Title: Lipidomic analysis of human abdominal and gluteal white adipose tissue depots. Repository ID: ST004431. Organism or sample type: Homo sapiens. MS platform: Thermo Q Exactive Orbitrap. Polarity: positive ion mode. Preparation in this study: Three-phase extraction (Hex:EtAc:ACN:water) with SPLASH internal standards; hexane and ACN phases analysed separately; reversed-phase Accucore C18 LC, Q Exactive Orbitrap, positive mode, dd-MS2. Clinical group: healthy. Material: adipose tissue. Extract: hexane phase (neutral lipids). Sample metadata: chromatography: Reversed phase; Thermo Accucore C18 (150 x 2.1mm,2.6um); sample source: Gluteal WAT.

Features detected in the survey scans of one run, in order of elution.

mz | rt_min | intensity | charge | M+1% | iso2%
300.290 | 22.63 | 2.8e5 | - | - | -
584.472 | 22.67 | 2.1e5 | - | - | -
304.155 | 22.67 | 2.0e5 | - | - | -
903.960 | 22.71 | 9.2e5 | - | - | -
865.767 | 22.71 | 7.9e5 | - | - | -
605.469 | 22.71 | 3.7e5 | - | - | -
380.338 | 22.71 | 2.5e5 | - | - | -
822.793 | 22.76 | 1.2e6 | 1 | 51 | -
452.395 | 22.76 | 3.8e5 | - | - | -
399.251 | 22.76 | 2.9e5 | - | - | -
447.279 | 22.80 | 4.2e5 | - | - | -
970.882 | 22.85 | 1.1e6 | 1 | 85 | -
863.793 | 22.85 | 7.7e5 | - | - | -
474.307 | 22.85 | 4.8e5 | - | - | -
396.367 | 22.85 | 3.6e5 | - | - | -
600.469 | 22.85 | 2.4e5 | - | - | -
950.873 | 22.89 | 8.8e5 | 1 | 46 | -
942.848 | 22.89 | 4.5e5 | - | - | -
614.483 | 22.89 | 3.5e5 | - | - | -
1019.744 | 22.94 | 6.5e5 | 1 | 78 | -
549.488 | 22.94 | 3.6e5 | - | - | -
941.727 | 22.98 | 6.8e5 | - | - | -
590.559 | 22.98 | 5.6e5 | - | - | -
552.411 | 22.98 | 5.2e5 | - | - | -
1087.736 | 22.98 | 4.2e5 | - | - | -
961.820 | 22.98 | 3.6e5 | - | - | -
341.305 | 22.98 | 3.1e5 | - | - | -
728.516 | 22.98 | 2.9e5 | - | - | -
589.556 | 23.03 | 8.7e5 | - | - | -
1009.898 | 23.03 | 7.1e5 | - | - | -
839.749 | 23.03 | 6.6e5 | 1 | 57 | -
796.775 | 23.03 | 6.6e5 | - | - | -
968.747 | 23.03 | 5.0e5 | 1 | 98 | -
540.448 | 23.03 | 2.7e5 | - | - | -
439.383 | 23.03 | 2.0e5 | - | - | -
845.799 | 23.07 | 1.3e6 | 1 | 59 | -
1008.894 | 23.07 | 5.8e5 | - | - | -
368.425 | 23.07 | 4.1e5 | - | - | -
926.748 | 23.11 | 1.5e6 | - | - | -
848.809 | 23.11 | 1.3e6 | 1 | 56 | -
